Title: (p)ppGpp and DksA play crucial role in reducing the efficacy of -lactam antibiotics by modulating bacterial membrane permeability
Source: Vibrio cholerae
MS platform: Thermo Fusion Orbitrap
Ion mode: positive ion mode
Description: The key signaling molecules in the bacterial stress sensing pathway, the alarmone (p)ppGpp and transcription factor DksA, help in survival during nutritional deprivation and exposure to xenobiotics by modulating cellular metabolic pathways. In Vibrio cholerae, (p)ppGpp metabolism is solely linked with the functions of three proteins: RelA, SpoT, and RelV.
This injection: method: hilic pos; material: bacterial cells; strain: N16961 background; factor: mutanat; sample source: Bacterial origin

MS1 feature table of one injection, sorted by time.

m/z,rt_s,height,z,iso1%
407.6917,1300,5.5e3,-,-
584.9491,1300,5.3e3,-,-
144.1384,1300,5.1e3,-,-
512.5639,1300,4.5e3,-,-
364.3423,1301,4.4e3,-,-
101.1074,1303,6.5e3,-,-
99.1170,1303,5.1e3,-,-
464.6614,1303,4.6e3,-,-
649.4580,1307,4.6e3,-,-
703.4218,1307,4.4e3,-,-
766.3097,1308,5.2e3,-,-
494.5660,1308,5.0e3,-,-
583.5103,1308,4.7e3,-,-
143.1180,1310,5.7e4,-,-
567.5364,1310,5.9e3,-,-
659.4401,1310,5.5e3,-,-
990.1043,1310,5.4e3,-,-
966.2172,1310,4.8e3,-,-
326.2538,1310,4.7e3,-,-
184.1445,1312,3.7e4,-,-
191.1040,1312,4.9e3,-,-
930.2737,1312,4.4e3,-,-
661.4374,1314,6.0e3,-,-
578.3173,1314,5.0e3,-,-
112.0758,1314,4.5e3,-,-
230.8101,1314,4.3e3,-,-
158.0965,1315,6.9e3,-,-
627.4923,1315,5.6e3,-,-
936.2663,1315,5.5e3,-,-
263.2493,1315,5.4e3,-,-
760.2194,1315,4.6e3,-,-
178.1339,1317,1.1e4,-,-
712.3452,1317,4.5e3,-,-
951.2035,1319,5.3e3,-,-
557.5542,1319,5.2e3,-,-
829.6212,1319,4.9e3,-,-
310.3106,1321,6.6e3,-,-
169.0374,1321,5.9e3,-,-
524.5435,1321,4.8e3,-,-
973.1694,1323,5.5e3,-,-
144.1213,1323,5.3e3,-,-
818.6743,1323,4.5e3,-,-
467.1680,1323,4.4e3,-,-
134.0635,1324,6.3e3,-,-
347.3159,1324,5.2e3,-,-
116.0707,1324,4.6e3,-,-
614.4501,1324,4.3e3,-,-
403.1108,1326,5.6e3,-,-
777.8523,1328,5.6e3,-,-
674.4062,1328,5.5e3,-,-
682.4872,1328,4.4e3,-,-
128.1435,1330,1.6e4,-,-
525.2808,1330,5.1e3,-,-
326.2538,1330,4.5e3,-,-
631.4865,1331,4.6e3,-,-
955.1982,1331,4.6e3,-,-
343.2246,1331,4.3e3,-,-
190.8233,1333,5.5e3,-,-
115.0868,1333,4.7e3,-,-
719.3958,1335,6.4e3,-,-
958.1573,1335,5.2e3,-,-
586.4964,1337,6.0e3,-,-
414.4056,1337,5.1e3,-,-
860.5340,1337,4.3e3,-,-
141.9129,1339,6.1e3,-,-
846.5570,1339,6.0e3,-,-
964.2197,1339,4.9e3,-,-
953.2011,1339,4.8e3,-,-
752.3327,1339,4.7e3,-,-
282.2792,1340,5.7e3,-,-
849.5900,1340,5.6e3,-,-
946.2483,1340,5.3e3,-,-
686.2006,1342,5.7e3,-,-
827.6248,1342,4.7e3,-,-
290.2770,1342,4.5e3,-,-
870.5196,1344,4.7e3,-,-
99.1170,1344,4.2e3,-,-
116.0707,1346,5.2e3,-,-
881.4628,1346,4.6e3,-,-
425.6630,1347,5.5e3,-,-
235.1905,1347,4.8e3,-,-
712.3456,1349,6.0e3,-,-
139.0696,1349,5.3e3,-,-
221.1384,1349,4.8e3,-,-
388.7314,1349,4.6e3,-,-
257.2476,1349,4.3e3,-,-
434.3127,1351,2.6e4,-,-
172.1526,1351,5.5e3,-,-
415.2188,1351,5.4e3,-,-
873.4775,1351,4.4e3,-,-
124.0870,1353,5.1e3,-,-
72.0809,1353,4.6e3,-,-
205.0860,1354,4.8e3,-,-
115.0503,1356,4.6e3,-,-
886.4941,1356,4.6e3,-,-
438.3791,1358,5.4e3,-,-
891.4487,1358,4.6e3,-,-
915.3365,1360,5.0e3,-,-
361.9815,1360,4.6e3,-,-
351.3299,1362,5.5e3,-,-
957.1953,1362,4.8e3,-,-
570.4577,1362,4.6e3,-,-
928.3525,1362,4.3e3,-,-
797.7449,1363,4.7e3,-,-
750.3357,1365,4.7e3,-,-
523.6007,1365,4.5e3,-,-
829.6220,1365,4.5e3,-,-
306.2721,1365,4.5e3,-,-
846.5571,1367,4.9e3,-,-
81.0449,1369,4.6e3,-,-
400.6414,1370,5.8e3,-,-
